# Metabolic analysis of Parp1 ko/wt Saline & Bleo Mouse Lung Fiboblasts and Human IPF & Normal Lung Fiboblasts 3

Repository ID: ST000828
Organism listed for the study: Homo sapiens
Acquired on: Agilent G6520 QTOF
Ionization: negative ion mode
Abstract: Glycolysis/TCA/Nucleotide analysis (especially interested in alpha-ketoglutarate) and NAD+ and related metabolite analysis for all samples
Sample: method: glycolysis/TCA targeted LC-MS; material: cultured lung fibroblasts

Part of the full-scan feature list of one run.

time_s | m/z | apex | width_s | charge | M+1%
1540 | 116.928 | 6.6e2 | 24 | - | -
1541 | 336.900 | 9.6e2 | 7 | - | -
1541 | 305.023 | 5.5e2 | 6 | - | -
1543 | 116.973 | 9.6e2 | 10 | - | -
1543 | 1007.996 | 7.2e2 | 41 | - | -
1543 | 143.107 | 6.9e2 | 32 | - | -
1543 | 709.938 | 6.2e2 | 59 | - | -
1543 | 211.934 | 4.9e2 | 7 | - | -
1545 | 332.916 | 6.9e2 | 18 | - | -
1546 | 248.972 | 1.1e3 | 20 | - | -
1547 | 255.821 | 7.0e2 | 46 | - | -
1547 | 121.031 | 5.1e2 | 25 | - | -
1547 | 693.969 | 5.0e2 | 43 | - | -
1548 | 325.017 | 5.4e2 | 9 | - | -
1548 | 195.902 | 5.3e2 | 16 | - | -
1549 | 272.882 | 8.8e2 | 33 | - | -
1549 | 1005.973 | 8.4e2 | 38 | - | -
1549 | 978.969 | 5.3e2 | 13 | - | -
1550 | 487.290 | 6.8e2 | 21 | - | -
1551 | 270.940 | 5.0e2 | 13 | - | -
1552 | 257.819 | 7.7e2 | 32 | - | -
1552 | 996.288 | 6.3e2 | 8 | - | -
1553 | 223.021 | 5.3e2 | 31 | - | -
1555 | 195.033 | 5.3e2 | 7 | - | -
1555 | 314.903 | 5.0e2 | 14 | - | -
1556 | 755.983 | 7.6e2 | 33 | - | -
1556 | 209.065 | 5.6e2 | 15 | - | -
1557 | 909.048 | 5.2e2 | 16 | - | -
1558 | 257.925 | 7.1e2 | 12 | - | -
1558 | 274.048 | 5.1e2 | 8 | - | -
1558 | 197.808 | 4.9e2 | 18 | - | -
1559 | 241.217 | 5.5e2 | 37 | - | -
1561 | 310.901 | 1.0e3 | 92 | - | -
1562 | 186.975 | 5.5e2 | 7 | - | -
1562 | 259.921 | 5.2e2 | 16 | - | -
1563 | 94.979 | 7.5e2 | 9 | - | -
1563 | 366.886 | 5.7e2 | 25 | - | -
1565 | 143.108 | 1.0e3 | 6 | - | -
1566 | 255.823 | 6.1e2 | 11 | - | -
1566 | 173.076 | 5.4e2 | 40 | - | -
1566 | 192.957 | 5.4e2 | 22 | - | -
1568 | 305.019 | 8.3e2 | 15 | - | -
1568 | 299.004 | 7.4e2 | 23 | - | -
1568 | 940.005 | 6.8e2 | 13 | - | -
1568 | 171.136 | 6.3e2 | 32 | - | -
1568 | 785.970 | 5.4e2 | 6 | - | -
1568 | 978.972 | 5.4e2 | 16 | - | -
1569 | 856.979 | 7.4e2 | 140 | - | -
1569 | 116.971 | 7.3e2 | 22 | - | -
1569 | 223.022 | 6.8e2 | 17 | - | -
1569 | 909.055 | 6.1e2 | 27 | - | -
1570 | 257.820 | 5.5e2 | 4 | - | -
1571 | 305.023 | 6.4e2 | 11 | - | -
1572 | 866.005 | 5.3e2 | 102 | - | -
1573 | 257.819 | 7.7e2 | 8 | - | -
1573 | 728.994 | 5.1e2 | 24 | - | -
1574 | 196.903 | 5.5e2 | 35 | - | -
1575 | 364.886 | 8.5e2 | 39 | - | -
1576 | 581.951 | 6.9e2 | 15 | - | -
1577 | 143.106 | 7.6e2 | 40 | - | -
1577 | 284.266 | 6.0e2 | 13 | - | -
1577 | 994.024 | 5.2e2 | 11 | - | -
1577 | 313.908 | 4.8e2 | 12 | - | -
1579 | 209.065 | 5.6e2 | 14 | - | -
1580 | 271.081 | 5.0e2 | 12 | - | -
1581 | 284.269 | 5.2e2 | 8 | - | -
1582 | 186.972 | 6.4e2 | 51 | - | -
1582 | 219.844 | 6.1e2 | 43 | - | -
1583 | 272.881 | 5.0e2 | 23 | - | -
1584 | 332.914 | 6.8e2 | 19 | - | -
1585 | 284.264 | 5.9e2 | 8 | - | -
1586 | 339.032 | 5.8e2 | 9 | - | -
1587 | 195.034 | 5.9e2 | 21 | - | -
1587 | 211.064 | 5.6e2 | 5 | - | -
1589 | 1010.021 | 7.7e2 | 101 | - | -
1590 | 314.905 | 6.5e2 | 23 | - | -
1590 | 227.201 | 6.0e2 | 78 | - | -
1591 | 119.135 | 1.1e3 | 18 | - | -
1592 | 299.002 | 6.4e2 | 34 | - | -
1593 | 195.808 | 5.7e2 | 9 | - | -
1593 | 294.887 | 5.3e2 | 22 | - | -
1594 | 223.018 | 6.1e2 | 18 | - | -
1594 | 513.293 | 5.2e2 | 14 | - | -
1595 | 882.022 | 6.5e2 | 39 | - | -
1596 | 325.017 | 7.4e2 | 52 | - | -
1596 | 241.217 | 6.8e2 | 13 | - | -
1597 | 263.053 | 8.8e2 | 24 | - | -
1599 | 310.899 | 9.0e2 | 13 | - | -
1599 | 1005.967 | 8.0e2 | 46 | - | -
1599 | 968.995 | 6.4e2 | 9 | - | -
1599 | 472.246 | 5.8e2 | 10 | - | -
1600 | 310.903 | 8.1e2 | 11 | - | -
1600 | 116.970 | 7.5e2 | 18 | - | -
1601 | 336.896 | 8.1e2 | 28 | - | -
1602 | 256.236 | 1.0e3 | 39 | - | -
1602 | 197.806 | 1.0e3 | 49 | - | -
1602 | 156.946 | 9.7e2 | 15 | - | -
1604 | 503.278 | 7.5e2 | 5 | - | -
1604 | 160.841 | 5.9e2 | 33 | - | -
1605 | 423.095 | 6.2e2 | 9 | - | -
1605 | 162.837 | 5.2e2 | 39 | - | -
1606 | 192.071 | 6.1e2 | 6 | - | -
1607 | 285.045 | 9.1e2 | 11 | - | -
1607 | 112.985 | 6.9e2 | 11 | - | -
1607 | 209.065 | 5.7e2 | 28 | - | -
1608 | 882.027 | 5.1e2 | 19 | - | -
1608 | 488.271 | 5.0e2 | 9 | - | -
1609 | 263.056 | 6.1e2 | 6 | - | -
1609 | 345.086 | 6.1e2 | 15 | - | -
1610 | 248.045 | 8.5e2 | 16 | - | -
1610 | 199.803 | 5.4e2 | 19 | - | -
1611 | 195.810 | 9.1e2 | 46 | - | -
1611 | 171.102 | 7.7e2 | 14 | - | -
1611 | 635.356 | 6.7e2 | 8 | - | -
1611 | 121.029 | 6.1e2 | 8 | - | -
1613 | 709.939 | 5.9e2 | 41 | - | -
1613 | 809.447 | 5.0e2 | 7 | - | -
1614 | 287.908 | 5.5e2 | 9 | - | -
1615 | 1080.010 | 7.2e2 | 97 | - | -
1616 | 233.921 | 9.7e2 | 18 | - | -
1616 | 234.920 | 9.1e2 | 20 | - | -
1616 | 501.269 | 5.9e2 | 12 | - | -
1617 | 223.019 | 8.8e2 | 6 | - | -
1618 | 310.901 | 8.9e2 | 30 | - | -
1618 | 221.842 | 7.0e2 | 31 | - | -
1618 | 472.248 | 6.5e2 | 15 | 1 | 50
1619 | 607.381 | 6.8e2 | 22 | - | -
1619 | 581.367 | 6.1e2 | 16 | - | -
1619 | 316.063 | 5.3e2 | 15 | - | -
1619 | 423.095 | 5.0e2 | 4 | - | -
1619 | 811.428 | 5.0e2 | 13 | - | -
1620 | 171.135 | 9.6e2 | 30 | - | -
1620 | 305.016 | 5.7e2 | 11 | - | -
1620 | 345.082 | 5.6e2 | 16 | - | -
1621 | 661.371 | 9.6e2 | 72 | - | -
1621 | 233.924 | 7.9e2 | 30 | - | -
1621 | 416.264 | 6.8e2 | 27 | - | -
1621 | 497.283 | 6.4e2 | 23 | - | -
1621 | 501.261 | 6.4e2 | 27 | - | -
1621 | 447.262 | 5.3e2 | 19 | - | -
1621 | 327.014 | 5.2e2 | 32 | - | -
1622 | 529.291 | 7.2e2 | 13 | - | -
1623 | 309.173 | 9.1e2 | 7 | - | -
1623 | 1005.976 | 7.0e2 | 4 | - | -
1623 | 458.217 | 5.5e2 | 7 | - | -
1623 | 129.089 | 5.2e2 | 19 | - | -
1624 | 444.240 | 9.2e2 | 41 | - | -
1624 | 515.282 | 8.1e2 | 27 | - | -
1624 | 242.219 | 7.9e2 | 5 | - | -
1624 | 192.069 | 7.8e2 | 23 | - | -
1624 | 809.438 | 7.0e2 | 29 | - | -
1624 | 529.285 | 6.3e2 | 24 | - | -
1624 | 279.228 | 5.2e2 | 5 | - | -
1625 | 271.224 | 6.2e2 | 23 | - | -
1625 | 173.077 | 6.0e2 | 73 | - | -
1625 | 664.336 | 6.0e2 | 21 | - | -
1625 | 259.815 | 5.5e2 | 34 | - | -
1625 | 209.068 | 5.3e2 | 6 | - | -
1625 | 449.285 | 4.8e2 | 18 | - | -
1626 | 472.253 | 7.0e2 | 25 | - | -
1626 | 236.177 | 7.0e2 | 23 | - | -
1626 | 461.282 | 6.1e2 | 13 | - | -
1626 | 681.343 | 5.6e2 | 21 | - | -
1627 | 635.354 | 9.2e2 | 55 | - | -
1628 | 433.294 | 1.0e3 | 41 | - | -
1628 | 269.241 | 6.9e2 | 12 | - | -
1628 | 199.167 | 5.8e2 | 16 | - | -
1628 | 494.293 | 4.9e2 | 6 | - | -
1629 | 305.020 | 8.1e2 | 17 | - | -
1629 | 728.995 | 7.3e2 | 22 | - | -
1629 | 259.812 | 5.6e2 | 12 | - | -
1629 | 310.904 | 5.5e2 | 9 | - | -
1629 | 517.281 | 5.4e2 | 15 | - | -
1629 | 884.010 | 4.8e2 | 33 | - | -
1630 | 199.169 | 7.9e2 | 24 | - | -
1630 | 221.844 | 7.3e2 | 5 | - | -
1630 | 1177.237 | 6.5e2 | 152 | - | -
1630 | 312.907 | 6.0e2 | 18 | - | -
1630 | 889.018 | 5.4e2 | 15 | - | -
1630 | 416.268 | 5.0e2 | 14 | - | -
1630 | 254.220 | 4.9e2 | 13 | - | -
1631 | 447.269 | 7.6e2 | 17 | - | -
1631 | 515.282 | 7.4e2 | 53 | - | -
1631 | 603.961 | 6.9e2 | 5 | - | -
1631 | 497.166 | 5.9e2 | 27 | - | -
1631 | 223.024 | 5.7e2 | 6 | - | -
1631 | 424.098 | 5.3e2 | 12 | - | -
1631 | 505.271 | 5.0e2 | 25 | - | -
1632 | 274.051 | 9.1e2 | 43 | - | -
1632 | 195.031 | 7.2e2 | 15 | - | -
1632 | 271.086 | 5.5e2 | 7 | - | -
1632 | 153.867 | 5.0e2 | 9 | - | -
1633 | 503.274 | 9.8e2 | 43 | - | -
1633 | 663.349 | 8.7e2 | 37 | - | -
1633 | 325.181 | 8.6e2 | 33 | - | -
1633 | 130.086 | 5.4e2 | 9 | - | -
1633 | 211.931 | 5.0e2 | 23 | - | -
1634 | 513.298 | 8.9e2 | 12 | - | -
1634 | 174.056 | 8.1e2 | 16 | - | -
1634 | 463.281 | 6.5e2 | 17 | - | -
1635 | 271.157 | 9.9e2 | 27 | - | -
1635 | 269.245 | 7.5e2 | 41 | - | -
1636 | 279.163 | 9.4e2 | 55 | - | -
1636 | 299.004 | 8.5e2 | 19 | - | -
1636 | 292.890 | 7.7e2 | 32 | - | -
1636 | 339.030 | 6.9e2 | 7 | - | -
1636 | 142.020 | 5.5e2 | 41 | - | -
1636 | 809.453 | 4.9e2 | 8 | - | -
1637 | 1005.977 | 9.1e2 | 10 | 1 | 43
1637 | 221.844 | 7.3e2 | 7 | - | -
1637 | 472.242 | 6.5e2 | 7 | - | -
1637 | 882.022 | 6.3e2 | 26 | - | -
1638 | 351.221 | 9.3e2 | 34 | - | -
1638 | 192.070 | 6.8e2 | 10 | - | -
1638 | 437.268 | 5.6e2 | 22 | - | -
1638 | 273.152 | 4.9e2 | 15 | - | -
1639 | 209.065 | 6.9e2 | 27 | - | -
1639 | 257.239 | 6.0e2 | 8 | - | -
1639 | 446.233 | 5.2e2 | 9 | - | -
1640 | 1005.965 | 6.8e2 | 4 | - | -
1640 | 277.051 | 5.8e2 | 11 | - | -
1641 | 663.354 | 8.2e2 | 25 | - | -
1641 | 250.040 | 6.2e2 | 13 | - | -
1641 | 529.289 | 5.3e2 | 8 | - | -
1641 | 272.149 | 5.2e2 | 17 | - | -
1642 | 171.101 | 1.1e3 | 103 | - | -
1642 | 271.083 | 5.7e2 | 11 | - | -
1643 | 177.040 | 8.0e2 | 32 | - | -
1643 | 195.034 | 6.6e2 | 13 | - | -
1643 | 460.235 | 4.9e2 | 27 | - | -
1644 | 444.236 | 7.0e2 | 11 | - | -
1645 | 271.155 | 1.0e3 | 5 | - | -
1645 | 513.295 | 8.2e2 | 32 | - | -
1645 | 447.263 | 5.7e2 | 10 | - | -
1645 | 517.276 | 5.4e2 | 22 | - | -
1645 | 262.063 | 4.8e2 | 10 | - | -
1646 | 423.091 | 1.0e3 | 75 | - | -
1646 | 856.981 | 7.5e2 | 42 | - | -
1646 | 250.983 | 6.3e2 | 7 | - | -
1646 | 286.101 | 5.7e2 | 13 | - | -
1646 | 347.087 | 5.1e2 | 4 | - | -
1647 | 249.160 | 8.0e2 | 11 | - | -
1647 | 663.344 | 7.1e2 | 9 | - | -
1647 | 221.839 | 6.2e2 | 7 | - | -
1647 | 196.901 | 5.2e2 | 12 | - | -
1647 | 665.334 | 4.8e2 | 10 | - | -
1648 | 339.031 | 7.6e2 | 28 | - | -
1648 | 233.921 | 6.8e2 | 11 | - | -
1648 | 607.380 | 5.2e2 | 13 | - | -
1649 | 270.939 | 6.7e2 | 35 | - | -
1649 | 529.281 | 6.1e2 | 9 | - | -
1649 | 517.268 | 5.4e2 | 9 | - | -
1649 | 271.225 | 5.0e2 | 37 | - | -
1650 | 197.807 | 6.8e2 | 21 | - | -
1650 | 472.245 | 5.7e2 | 14 | - | -
1650 | 388.129 | 5.0e2 | 22 | - | -
1651 | 288.911 | 9.9e2 | 9 | - | -
1651 | 433.288 | 5.5e2 | 7 | - | -
1651 | 280.979 | 4.8e2 | 5 | - | -
1652 | 257.817 | 1.0e3 | 34 | - | -
1652 | 129.088 | 5.2e2 | 12 | - | -
1653 | 271.157 | 8.7e2 | 9 | - | -
1653 | 305.017 | 7.6e2 | 22 | - | -
1653 | 249.156 | 6.0e2 | 12 | - | -
1654 | 1008.000 | 7.3e2 | 52 | - | -
1654 | 345.007 | 4.9e2 | 5 | - | -
1655 | 255.824 | 1.0e3 | 7 | - | -
1655 | 171.105 | 9.9e2 | 8 | - | -
1655 | 174.987 | 7.9e2 | 11 | - | -
1655 | 236.175 | 6.6e2 | 18 | - | -
1655 | 68.995 | 5.6e2 | 14 | - | -
1655 | 999.019 | 5.1e2 | 28 | - | -
1655 | 221.842 | 5.0e2 | 8 | - | -
1656 | 192.068 | 6.7e2 | 37 | - | -
1656 | 515.289 | 5.9e2 | 9 | - | -
1657 | 284.269 | 8.8e2 | 11 | - | -
1657 | 309.174 | 7.4e2 | 18 | - | -
1657 | 233.926 | 5.8e2 | 9 | - | -
1658 | 195.029 | 8.8e2 | 14 | - | -
1659 | 288.909 | 1.1e3 | 75 | - | -
1659 | 435.080 | 5.5e2 | 21 | - | -
1659 | 529.285 | 5.0e2 | 30 | - | -
1660 | 212.928 | 5.8e2 | 21 | - | -
1660 | 312.906 | 5.8e2 | 42 | - | -
1660 | 882.027 | 5.2e2 | 11 | - | -
1660 | 897.021 | 4.9e2 | 24 | - | -
1661 | 129.093 | 6.4e2 | 4 | - | -
1661 | 249.155 | 5.7e2 | 12 | - | -
1662 | 635.348 | 6.5e2 | 12 | - | -
1662 | 191.017 | 6.0e2 | 28 | - | -
1662 | 969.001 | 5.8e2 | 19 | - | -
1662 | 250.980 | 5.7e2 | 21 | - | -
1663 | 265.146 | 9.9e2 | 14 | - | -
1663 | 417.071 | 7.0e2 | 17 | - | -
1663 | 635.357 | 5.2e2 | 20 | - | -
1663 | 150.933 | 5.1e2 | 11 | - | -
1663 | 364.891 | 5.1e2 | 18 | - | -
1663 | 316.058 | 4.8e2 | 9 | - | -
1664 | 299.003 | 9.4e2 | 39 | - | -
1664 | 503.266 | 5.6e2 | 10 | - | -
1665 | 130.087 | 4.9e2 | 21 | - | -
1665 | 174.060 | 4.8e2 | 16 | - | -
1666 | 488.278 | 5.4e2 | 28 | - | -
1667 | 388.135 | 6.5e2 | 5 | - | -
1667 | 187.097 | 6.0e2 | 14 | - | -
1668 | 112.985 | 9.1e2 | 28 | - | -
1669 | 209.933 | 9.0e2 | 46 | - | -
1669 | 250.038 | 6.3e2 | 27 | - | -
1669 | 158.082 | 5.1e2 | 24 | - | -
1670 | 425.091 | 5.8e2 | 18 | - | -
1670 | 1010.016 | 5.2e2 | 12 | - | -
1670 | 503.275 | 4.8e2 | 15 | - | -
1671 | 121.032 | 9.1e2 | 65 | - | -
1671 | 177.040 | 7.6e2 | 11 | - | -
1672 | 233.924 | 6.2e2 | 17 | - | -
1673 | 130.087 | 5.6e2 | 23 | - | -
1674 | 257.821 | 6.9e2 | 11 | - | -
1674 | 503.268 | 5.4e2 | 10 | - | -
1675 | 242.216 | 5.1e2 | 7 | - | -
1675 | 261.131 | 5.1e2 | 6 | - | -
1675 | 444.966 | 5.0e2 | 11 | - | -
1676 | 195.033 | 8.3e2 | 41 | - | -
1676 | 292.892 | 7.0e2 | 42 | - | -
1676 | 472.243 | 5.7e2 | 15 | - | -
1677 | 489.282 | 5.7e2 | 6 | - | -
1677 | 132.996 | 5.2e2 | 16 | - | -
1678 | 297.154 | 1.1e3 | 20 | - | -
1678 | 325.018 | 9.9e2 | 48 | - | -
1679 | 339.031 | 7.8e2 | 12 | - | -
1679 | 233.922 | 5.4e2 | 13 | - | -
1680 | 113.020 | 6.0e2 | 21 | - | -
1680 | 994.028 | 5.9e2 | 46 | - | -
1680 | 309.172 | 5.7e2 | 8 | - | -
1681 | 199.169 | 8.0e2 | 40 | - | -
1681 | 330.915 | 7.2e2 | 37 | - | -
1681 | 269.242 | 6.1e2 | 9 | - | -
1681 | 262.058 | 5.8e2 | 11 | - | -
1681 | 982.312 | 5.4e2 | 6 | - | -
1682 | 327.015 | 5.5e2 | 11 | - | -
1682 | 388.129 | 4.8e2 | 21 | - | -
1684 | 281.247 | 1.0e3 | 25 | - | -
1684 | 270.940 | 7.6e2 | 42 | - | -
1685 | 121.034 | 1.0e3 | 20 | - | -
1685 | 142.020 | 6.2e2 | 34 | - | -
1685 | 1080.010 | 6.0e2 | 67 | - | -
1685 | 1043.039 | 5.5e2 | 32 | - | -
1685 | 884.008 | 5.4e2 | 18 | - | -
1687 | 129.088 | 7.6e2 | 10 | - | -
1687 | 279.162 | 7.0e2 | 41 | - | -
1688 | 345.088 | 8.5e2 | 10 | - | -
1688 | 195.905 | 8.2e2 | 37 | - | -
1688 | 225.078 | 6.4e2 | 37 | - | -
1688 | 351.219 | 6.0e2 | 9 | - | -
1688 | 347.087 | 4.9e2 | 13 | - | -
1689 | 219.845 | 5.6e2 | 33 | - | -
1689 | 286.099 | 5.2e2 | 10 | - | -
1690 | 174.058 | 7.5e2 | 14 | - | -
1690 | 470.253 | 6.9e2 | 31 | - | -
1691 | 177.037 | 1.0e3 | 38 | - | -
1692 | 176.989 | 7.7e2 | 13 | - | -
1692 | 316.063 | 6.6e2 | 32 | - | -
1692 | 233.926 | 5.5e2 | 17 | - | -
1694 | 265.148 | 1.0e3 | 34 | - | -
1694 | 325.014 | 9.1e2 | 15 | - | -
1695 | 487.285 | 9.4e2 | 19 | - | -
1695 | 137.891 | 6.2e2 | 59 | - | -
1695 | 336.899 | 5.4e2 | 6 | - | -
1695 | 999.015 | 5.0e2 | 20 | - | -
1696 | 271.085 | 1.0e3 | 58 | - | -
1696 | 325.178 | 5.2e2 | 8 | - | -
1697 | 417.072 | 6.1e2 | 19 | - | -
1697 | 661.366 | 5.3e2 | 37 | - | -
1697 | 968.997 | 5.1e2 | 23 | - | -
1698 | 176.894 | 6.4e2 | 33 | - | -
1698 | 191.023 | 5.2e2 | 10 | - | -
1698 | 388.133 | 4.8e2 | 9 | - | -
1699 | 258.923 | 8.9e2 | 7 | - | -
1699 | 249.157 | 6.7e2 | 21 | - | -
1700 | 262.060 | 6.4e2 | 10 | - | -
1700 | 150.935 | 6.1e2 | 55 | - | -
1700 | 280.978 | 5.7e2 | 10 | - | -
1700 | 196.903 | 5.6e2 | 71 | - | -
1700 | 286.102 | 5.3e2 | 30 | - | -
1700 | 388.130 | 4.9e2 | 9 | - | -
1701 | 242.218 | 6.2e2 | 6 | - | -
1701 | 339.032 | 5.6e2 | 15 | - | -
1701 | 380.990 | 5.3e2 | 10 | - | -
1702 | 174.988 | 9.8e2 | 24 | - | -
1702 | 234.923 | 6.5e2 | 5 | - | -
1702 | 257.239 | 6.0e2 | 12 | - | -
1702 | 270.937 | 5.4e2 | 12 | - | -
1702 | 1010.031 | 5.3e2 | 10 | - | -
1702 | 152.932 | 5.1e2 | 35 | - | -
1702 | 271.223 | 4.9e2 | 9 | - | -
1705 | 250.980 | 8.5e2 | 29 | - | -
1705 | 325.181 | 6.2e2 | 51 | - | -
1705 | 191.017 | 5.8e2 | 9 | - | -
1706 | 130.087 | 6.0e2 | 41 | - | -
1706 | 116.073 | 5.0e2 | 21 | - | -
1707 | 155.947 | 5.1e2 | 12 | - | -
